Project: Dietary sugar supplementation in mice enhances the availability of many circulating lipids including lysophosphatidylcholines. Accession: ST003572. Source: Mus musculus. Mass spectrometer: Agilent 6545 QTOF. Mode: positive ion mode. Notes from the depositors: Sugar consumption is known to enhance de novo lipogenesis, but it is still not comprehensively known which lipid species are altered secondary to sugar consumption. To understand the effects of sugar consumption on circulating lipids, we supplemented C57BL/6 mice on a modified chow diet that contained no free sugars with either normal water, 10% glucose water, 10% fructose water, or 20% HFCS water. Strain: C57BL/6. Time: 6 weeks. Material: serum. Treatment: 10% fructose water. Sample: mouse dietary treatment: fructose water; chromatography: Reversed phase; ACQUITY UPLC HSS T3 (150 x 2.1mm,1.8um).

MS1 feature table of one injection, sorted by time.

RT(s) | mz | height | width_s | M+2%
945 | 794.6 | 6.6e2 | 11 | -
945 | 354.4 | 5.4e2 | 5 | -
945 | 846.5 | 1.0e3 | 13 | -
945 | 864.6 | 9.1e2 | 6 | -
945 | 777.1 | 6.8e2 | 4 | -
945 | 1048.5 | 6.4e2 | 4 | -
945 | 1006.5 | 4.7e2 | 13 | -
945 | 1531.1 | 4.4e2 | 2 | -
945 | 927.5 | 4.3e2 | 11 | -
946 | 928.6 | 9.0e2 | 3 | -
946 | 1180.3 | 6.7e2 | 4 | -
946 | 851.6 | 4.0e2 | 10 | -
946 | 928.0 | 3.9e2 | 10 | -
946 | 1180.8 | 5.7e2 | 3 | -
946 | 1266.3 | 4.6e2 | 7 | -
947 | 928.6 | 1.4e3 | 3 | -
947 | 651.5 | 8.8e2 | 6 | -
947 | 911.6 | 6.9e2 | 6 | -
947 | 850.6 | 6.4e2 | 13 | -
947 | 1265.8 | 5.6e2 | 7 | -
947 | 1509.1 | 5.6e2 | 4 | -
947 | 1341.8 | 3.6e2 | 7 | -
948 | 1231.3 | 2.6e3 | 8 | -
948 | 1004.5 | 2.5e3 | 13 | -
948 | 1634.6 | 1.7e3 | 6 | -
948 | 1623.6 | 6.5e2 | 5 | -
948 | 818.1 | 1.6e3 | 8 | -
948 | 817.6 | 1.3e3 | 9 | -
948 | 933.5 | 4.9e2 | 6 | -
949 | 184.1 | 1.2e3 | 7 | -
949 | 318.3 | 6.3e2 | 7 | -
949 | 1319.8 | 5.7e2 | 8 | -
949 | 1220.8 | 5.2e2 | 6 | -
949 | 1320.3 | 4.9e2 | 7 | -
949 | 1274.3 | 4.8e2 | 10 | -
949 | 1624.1 | 8.1e2 | 5 | -
949 | 776.6 | 6.7e2 | 8 | -
949 | 1330.8 | 6.3e2 | 9 | -
949 | 1623.1 | 3.6e2 | 5 | -
950 | 1331.3 | 5.3e2 | 8 | -
950 | 1330.3 | 3.9e2 | 7 | -
950 | 1220.3 | 3.5e2 | 6 | -
951 | 1265.3 | 3.6e2 | 7 | -
951 | 1261.3 | 4.3e2 | 7 | -
952 | 886.5 | 1.3e3 | 7 | -
952 | 706.5 | 8.9e2 | 8 | -
953 | 864.6 | 8.4e2 | 3 | -
953 | 1342.3 | 3.9e2 | 8 | -
954 | 1026.5 | 1.3e3 | 7 | 25
954 | 1245.3 | 3.9e2 | 5 | -
954 | 847.5 | 3.8e2 | 14 | -
954 | 939.0 | 3.7e2 | 4 | -
954 | 913.5 | 2.3e3 | 9 | 20
954 | 552.5 | 1.4e3 | 5 | -
954 | 465.4 | 1.2e3 | 5 | -
954 | 864.6 | 9.2e2 | 4 | -
954 | 1048.5 | 6.2e2 | 8 | -
954 | 888.5 | 5.7e2 | 15 | -
954 | 764.6 | 5.3e2 | 6 | -
954 | 1244.8 | 4.3e2 | 4 | -
954 | 892.5 | 3.9e2 | 39 | -
954 | 760.5 | 3.9e2 | 23 | -
955 | 566.5 | 5.3e2 | 5 | -
955 | 938.5 | 4.4e2 | 5 | -
955 | 610.5 | 4.3e2 | 4 | -
955 | 616.5 | 3.9e2 | 14 | -
955 | 528.4 | 3.7e2 | 6 | -
956 | 487.4 | 5.8e2 | 3 | -
956 | 964.5 | 5.6e2 | 18 | -
956 | 199.0 | 4.5e2 | 11 | -
956 | 842.1 | 1.0e3 | 7 | -
956 | 445.4 | 6.8e2 | 6 | -
956 | 553.5 | 4.9e2 | 5 | -
956 | 1638.1 | 3.8e2 | 12 | -
957 | 716.6 | 9.2e2 | 3 | -
957 | 577.5 | 4.8e2 | 8 | -
957 | 704.6 | 4.4e2 | 5 | -
957 | 1661.1 | 3.8e2 | 6 | -
957 | 738.6 | 1.9e3 | 6 | 17
957 | 841.6 | 1.0e3 | 7 | -
957 | 850.3 | 9.0e2 | 6 | -
957 | 852.3 | 7.0e2 | 6 | -
958 | 805.6 | 7.7e2 | 6 | -
958 | 698.6 | 3.5e2 | 4 | -
958 | 855.1 | 5.8e2 | 6 | -
959 | 939.5 | 1.2e3 | 8 | -
959 | 716.6 | 8.1e2 | 3 | -
959 | 1052.5 | 5.8e2 | 8 | -
959 | 864.6 | 4.3e2 | 3 | -
959 | 772.5 | 3.6e2 | 4 | -
959 | 1030.5 | 8.3e2 | 7 | -
960 | 870.5 | 1.7e3 | 8 | 25
960 | 922.6 | 1.6e3 | 7 | 21
960 | 940.5 | 8.3e2 | 8 | -
960 | 912.5 | 7.6e2 | 7 | -
960 | 1074.5 | 3.7e2 | 3 | -
961 | 730.6 | 1.1e3 | 6 | -
961 | 242.9 | 6.7e2 | 6 | -
961 | 852.7 | 4.9e2 | 7 | -
961 | 1053.5 | 4.0e2 | 5 | -
962 | 220.9 | 6.9e2 | 11 | -
962 | 751.6 | 6.6e2 | 7 | -
963 | 484.4 | 3.7e2 | 7 | -
963 | 754.5 | 1.6e3 | 5 | -
963 | 864.6 | 4.1e2 | 5 | -
964 | 1107.5 | 4.0e2 | 2 | -
964 | 284.3 | 3.8e2 | 6 | -
964 | 931.5 | 1.8e3 | 4 | -
964 | 1085.5 | 4.9e2 | 3 | -
965 | 283.3 | 9.3e2 | 12 | -
965 | 860.6 | 5.6e2 | 7 | -
965 | 429.4 | 1.4e3 | 10 | -
965 | 280.3 | 6.3e2 | 21 | -
966 | 770.6 | 1.1e3 | 6 | -
966 | 703.6 | 1.0e3 | 6 | -
966 | 925.5 | 8.1e2 | 7 | -
967 | 369.4 | 3.7e2 | 4 | -
967 | 792.6 | 1.6e3 | 6 | -
968 | 988.7 | 2.0e3 | 6 | 26
969 | 858.6 | 1.2e3 | 12 | -
969 | 1514.1 | 4.7e2 | 6 | -
969 | 1669.1 | 1.8e3 | 5 | -
969 | 930.6 | 4.1e2 | 6 | -
970 | 1614.1 | 4.0e2 | 12 | -
970 | 883.7 | 3.7e2 | 8 | -
971 | 859.6 | 7.3e2 | 11 | -
971 | 851.6 | 3.4e2 | 4 | -
972 | 1691.1 | 4.9e2 | 7 | -
973 | 793.6 | 1.5e3 | 8 | -
973 | 794.1 | 1.4e3 | 7 | -
973 | 826.6 | 9.1e2 | 9 | -
973 | 1195.8 | 1.4e3 | 4 | -
973 | 840.6 | 1.1e3 | 10 | -
973 | 1259.3 | 4.4e2 | 4 | -
974 | 1586.1 | 1.8e3 | 3 | -
974 | 1590.1 | 1.7e3 | 10 | -
974 | 1196.3 | 1.4e3 | 4 | -
974 | 1195.3 | 9.8e2 | 4 | -
974 | 761.6 | 6.7e2 | 3 | -
974 | 1208.3 | 4.6e2 | 3 | -
974 | 1586.6 | 3.6e2 | 2 | -
974 | 805.1 | 2.4e3 | 5 | -
974 | 385.3 | 9.8e2 | 5 | -
975 | 980.5 | 1.5e3 | 5 | -
975 | 754.5 | 4.6e2 | 3 | -
975 | 1002.5 | 6.5e2 | 5 | -
975 | 940.5 | 3.8e2 | 2 | -
976 | 818.1 | 1.2e3 | 4 | -
976 | 828.6 | 1.1e3 | 7 | -
976 | 817.6 | 1.1e3 | 5 | -
976 | 1208.8 | 8.1e2 | 4 | -
976 | 862.5 | 7.0e2 | 5 | -
976 | 283.3 | 6.8e2 | 2 | -
976 | 1209.3 | 4.9e2 | 7 | -
976 | 880.6 | 1.3e3 | 6 | -
976 | 846.5 | 9.2e2 | 6 | -
976 | 898.6 | 8.9e2 | 6 | -
976 | 705.6 | 8.2e2 | 7 | -
976 | 1006.5 | 5.1e2 | 4 | -
976 | 1612.1 | 4.6e2 | 6 | -
977 | 603.5 | 1.9e3 | 6 | -
977 | 915.5 | 5.2e2 | 4 | -
977 | 812.6 | 4.9e2 | 7 | -
977 | 885.5 | 9.3e2 | 5 | -
977 | 332.3 | 7.6e2 | 8 | -
977 | 1183.8 | 4.4e2 | 6 | -
977 | 722.5 | 1.5e3 | 3 | -
977 | 793.1 | 1.0e3 | 6 | -
977 | 863.6 | 9.3e2 | 6 | -
977 | 881.6 | 5.6e2 | 7 | -
977 | 847.5 | 5.4e2 | 6 | -
977 | 899.6 | 4.5e2 | 4 | -
977 | 1197.3 | 4.4e2 | 8 | -
978 | 806.1 | 1.2e3 | 7 | -
978 | 522.6 | 5.1e2 | 7 | -
978 | 1562.1 | 7.1e2 | 7 | -
978 | 916.5 | 4.1e2 | 5 | -
979 | 820.6 | 2.0e3 | 8 | -
979 | 723.6 | 9.7e2 | 8 | -
979 | 1171.8 | 7.5e2 | 9 | -
979 | 1185.3 | 1.1e3 | 6 | -
979 | 795.1 | 5.6e2 | 12 | -
979 | 1551.1 | 5.4e2 | 10 | -
979 | 1173.3 | 3.7e2 | 4 | -
980 | 1589.1 | 1.4e3 | 6 | -
980 | 790.5 | 1.3e3 | 5 | -
980 | 1171.3 | 6.2e2 | 5 | -
980 | 1616.2 | 4.8e2 | 5 | -
980 | 722.6 | 1.9e3 | 8 | -
980 | 1563.1 | 9.5e2 | 10 | -
980 | 1480.1 | 7.7e2 | 7 | -
980 | 1553.1 | 3.5e2 | 3 | -
981 | 777.5 | 4.4e2 | 8 | -
981 | 184.1 | 2.1e3 | 10 | -
981 | 1160.8 | 1.4e3 | 8 | -
981 | 1184.8 | 1.4e3 | 9 | -
982 | 1184.3 | 1.0e3 | 10 | -
982 | 1148.8 | 9.4e2 | 7 | -
982 | 1481.1 | 8.0e2 | 7 | -
982 | 1563.6 | 7.1e2 | 7 | -
982 | 520.5 | 4.6e2 | 6 | -
982 | 1527.6 | 4.3e2 | 5 | -
982 | 1159.3 | 2.6e3 | 8 | -
982 | 770.1 | 2.0e3 | 9 | -
982 | 682.6 | 1.1e3 | 6 | -
982 | 1148.3 | 8.0e2 | 6 | -
982 | 1528.1 | 4.8e2 | 6 | -
982 | 1193.3 | 4.0e2 | 8 | -
982 | 859.7 | 3.7e2 | 6 | -
983 | 769.6 | 2.1e3 | 8 | -
983 | 1538.6 | 1.4e3 | 7 | 26
983 | 1161.3 | 6.3e2 | 9 | -
983 | 1193.8 | 5.5e2 | 8 | -
983 | 778.0 | 3.9e2 | 7 | -
983 | 1259.3 | 3.4e2 | 4 | -
984 | 820.6 | 6.7e2 | 2 | -
984 | 1194.3 | 4.9e2 | 8 | -
985 | 956.5 | 1.7e3 | 12 | 21
985 | 1247.3 | 3.9e2 | 4 | -
985 | 1258.8 | 4.5e2 | 5 | -
985 | 1551.6 | 3.7e2 | 9 | -
986 | 1429.9 | 6.5e2 | 7 | -
986 | 1552.1 | 3.5e2 | 10 | -
986 | 1172.3 | 7.8e2 | 11 | -
986 | 1202.3 | 4.4e2 | 8 | -
987 | 865.5 | 1.7e3 | 14 | -
987 | 978.5 | 1.2e3 | 9 | -
987 | 1173.8 | 5.1e2 | 16 | -
987 | 1428.9 | 8.5e2 | 5 | -
987 | 1450.8 | 6.0e2 | 6 | -
987 | 1476.9 | 4.7e2 | 7 | -
987 | 842.5 | 4.6e2 | 6 | -
988 | 916.5 | 6.1e2 | 10 | -
988 | 850.5 | 5.5e2 | 14 | -
988 | 840.5 | 4.2e2 | 5 | -
988 | 872.5 | 3.5e2 | 5 | -
989 | 838.5 | 7.4e2 | 12 | -
989 | 783.1 | 6.3e2 | 5 | -
989 | 854.6 | 3.5e2 | 4 | -
991 | 821.6 | 2.3e3 | 5 | -
991 | 332.3 | 5.3e2 | 5 | -
991 | 807.1 | 4.8e2 | 4 | -
991 | 1455.9 | 3.7e2 | 7 | -
992 | 1543.2 | 1.4e3 | 9 | -
992 | 1569.2 | 6.0e2 | 4 | -
992 | 874.6 | 1.5e3 | 8 | -
992 | 788.6 | 1.1e3 | 3 | -
992 | 1590.1 | 4.7e2 | 6 | -
992 | 718.6 | 3.6e2 | 4 | -
993 | 1185.9 | 1.2e3 | 4 | -
993 | 1185.3 | 1.1e3 | 4 | -
993 | 1172.8 | 1.0e3 | 5 | -
993 | 866.5 | 8.2e2 | 17 | -
993 | 1173.3 | 7.4e2 | 3 | -
993 | 828.6 | 5.4e2 | 6 | -
993 | 1184.8 | 3.6e2 | 2 | -
993 | 284.3 | 5.9e2 | 14 | -
993 | 1197.9 | 5.8e2 | 3 | -
993 | 1004.5 | 5.0e2 | 8 | -
993 | 1197.4 | 4.0e2 | 3 | -
993 | 700.6 | 3.6e2 | 6 | -
994 | 822.6 | 1.4e3 | 8 | -
994 | 802.6 | 1.2e3 | 5 | -
994 | 762.5 | 9.4e2 | 6 | -
994 | 843.6 | 8.5e2 | 5 | -
994 | 1198.4 | 7.1e2 | 3 | -
994 | 710.5 | 5.3e2 | 5 | -
994 | 599.5 | 4.0e2 | 3 | -
994 | 791.6 | 2.0e3 | 13 | -
994 | 794.1 | 1.8e3 | 8 | -
994 | 842.6 | 1.7e3 | 5 | 20
994 | 749.6 | 1.6e3 | 2 | -
994 | 720.6 | 1.3e3 | 4 | -
994 | 732.6 | 1.1e3 | 9 | -
994 | 762.6 | 1.1e3 | 11 | -
994 | 394.4 | 8.3e2 | 4 | -
994 | 812.6 | 7.8e2 | 12 | -
994 | 731.6 | 5.1e2 | 6 | -
995 | 724.5 | 2.0e3 | 5 | -
995 | 502.4 | 1.7e3 | 5 | -
995 | 908.6 | 1.6e3 | 2 | -
995 | 698.6 | 1.5e3 | 6 | -
995 | 856.6 | 1.3e3 | 9 | -
995 | 829.6 | 1.3e3 | 8 | -
995 | 338.3 | 1.2e3 | 12 | -
995 | 838.6 | 8.0e2 | 7 | -
995 | 673.6 | 7.7e2 | 8 | -
995 | 795.6 | 6.3e2 | 19 | -
995 | 754.5 | 4.6e2 | 8 | -
995 | 1381.0 | 3.6e2 | 2 | -
995 | 828.6 | 2.5e3 | 8 | -
995 | 161.1 | 8.0e2 | 4 | -
996 | 283.3 | 1.5e3 | 12 | -
996 | 199.0 | 1.2e3 | 6 | -
996 | 641.5 | 9.9e2 | 4 | -
996 | 933.5 | 9.0e2 | 5 | -
996 | 220.9 | 5.6e2 | 9 | -
996 | 721.6 | 5.3e2 | 5 | -
996 | 1087.5 | 4.4e2 | 5 | -
996 | 1109.5 | 4.0e2 | 3 | -
996 | 909.5 | 3.8e2 | 6 | -
996 | 257.1 | 3.7e2 | 3 | -
996 | 868.6 | 3.5e2 | 4 | -
996 | 685.6 | 2.1e3 | 7 | -
996 | 726.6 | 2.1e3 | 6 | 20
996 | 177.0 | 1.9e3 | 7 | -
996 | 846.6 | 1.7e3 | 7 | 29
996 | 409.3 | 1.2e3 | 4 | -
996 | 625.5 | 7.9e2 | 9 | -
996 | 558.5 | 7.4e2 | 6 | -
996 | 854.6 | 6.3e2 | 8 | -
996 | 858.6 | 5.7e2 | 8 | -
996 | 927.5 | 4.7e2 | 4 | -
996 | 593.4 | 4.3e2 | 5 | -
996 | 789.6 | 3.4e2 | 6 | -
997 | 1502.9 | 2.6e3 | 5 | -
997 | 619.4 | 1.4e3 | 4 | -
997 | 159.0 | 1.2e3 | 7 | -
997 | 837.6 | 6.9e2 | 8 | -
997 | 930.6 | 6.4e2 | 5 | -
997 | 385.3 | 5.7e2 | 8 | -
997 | 756.6 | 5.2e2 | 10 | -
997 | 479.4 | 5.0e2 | 8 | -
997 | 704.5 | 4.9e2 | 12 | -
997 | 774.5 | 4.6e2 | 4 | -
997 | 708.6 | 4.4e2 | 6 | -
997 | 390.4 | 2.1e3 | 5 | -
997 | 935.6 | 6.8e2 | 5 | -
997 | 582.5 | 6.2e2 | 5 | -
997 | 773.5 | 5.2e2 | 6 | -
997 | 386.4 | 5.1e2 | 5 | -
997 | 175.1 | 4.0e2 | 10 | -
997 | 660.5 | 3.6e2 | 19 | -
998 | 775.5 | 5.6e2 | 7 | -
998 | 860.6 | 4.4e2 | 5 | -
998 | 752.6 | 3.9e2 | 3 | -
998 | 836.6 | 1.9e3 | 9 | -
998 | 846.5 | 1.1e3 | 7 | -
998 | 280.3 | 9.8e2 | 13 | -
998 | 812.6 | 8.0e2 | 7 | -
998 | 383.3 | 7.0e2 | 8 | -
998 | 596.5 | 6.7e2 | 5 | -
999 | 165.1 | 3.7e2 | 3 | -
999 | 716.5 | 2.4e3 | 2 | -
999 | 788.5 | 1.2e3 | 6 | -
999 | 339.3 | 3.6e2 | 9 | -
1000 | 915.5 | 5.2e2 | 7 | -
1000 | 819.1 | 4.7e2 | 15 | -
1000 | 256.3 | 1.2e3 | 14 | -
1001 | 1454.9 | 8.7e2 | 6 | -
1001 | 1476.9 | 5.6e2 | 6 | -
1001 | 898.6 | 5.1e2 | 8 | -
1002 | 1198.9 | 3.9e2 | 6 | -
1003 | 1199.4 | 3.6e2 | 3 | -
1003 | 842.6 | 8.2e2 | 4 | -
1003 | 1568.2 | 7.6e2 | 6 | -
1003 | 1590.1 | 4.4e2 | 5 | -
1003 | 916.5 | 4.1e2 | 8 | -
1003 | 738.5 | 3.5e2 | 5 | -
1004 | 876.6 | 5.1e2 | 9 | -
1004 | 1198.4 | 3.8e2 | 6 | -
1005 | 807.1 | 1.3e3 | 6 | -
1005 | 358.3 | 8.0e2 | 6 | -
1005 | 796.1 | 3.5e2 | 3 | -
1005 | 874.6 | 2.5e3 | 9 | -
1005 | 891.5 | 1.8e3 | 10 | -
1005 | 982.5 | 1.1e3 | 8 | -
1005 | 864.5 | 9.4e2 | 14 | -
1005 | 1004.5 | 7.1e2 | 8 | -
1005 | 842.6 | 6.2e2 | 3 | -
1005 | 942.5 | 5.1e2 | 8 | -
1005 | 1026.5 | 3.6e2 | 8 | -
1007 | 840.6 | 1.4e3 | 8 | -
1009 | 789.6 | 7.5e2 | 7 | -
1010 | 849.6 | 4.6e2 | 6 | -
1010 | 724.6 | 4.6e2 | 5 | -
1010 | 792.5 | 1.2e3 | 7 | -
1010 | 946.5 | 3.8e2 | 4 | -
1010 | 860.5 | 3.6e2 | 6 | -
1010 | 660.5 | 3.4e2 | 15 | -
1011 | 430.4 | 4.3e2 | 7 | -
1011 | 511.4 | 3.8e2 | 3 | -
1011 | 900.6 | 5.2e2 | 8 | -
1011 | 445.4 | 5.0e2 | 7 | -
1012 | 813.6 | 4.8e2 | 10 | -
1012 | 742.5 | 4.2e2 | 5 | -
1012 | 820.6 | 4.1e2 | 4 | -
1012 | 829.6 | 3.9e2 | 14 | -
1012 | 807.6 | 6.2e2 | 7 | -
1013 | 772.6 | 2.0e3 | 9 | -
1013 | 788.6 | 8.7e2 | 4 | -
1013 | 794.6 | 6.2e2 | 10 | -
1014 | 833.6 | 1.6e3 | 9 | -
1014 | 917.6 | 3.7e2 | 11 | -
1015 | 242.9 | 5.6e2 | 20 | -
1015 | 822.6 | 4.9e2 | 9 | -
1017 | 796.5 | 1.2e3 | 10 | -
1018 | 631.5 | 4.2e2 | 7 | -
1019 | 773.6 | 1.3e3 | 10 | -
1019 | 934.5 | 4.1e2 | 6 | -
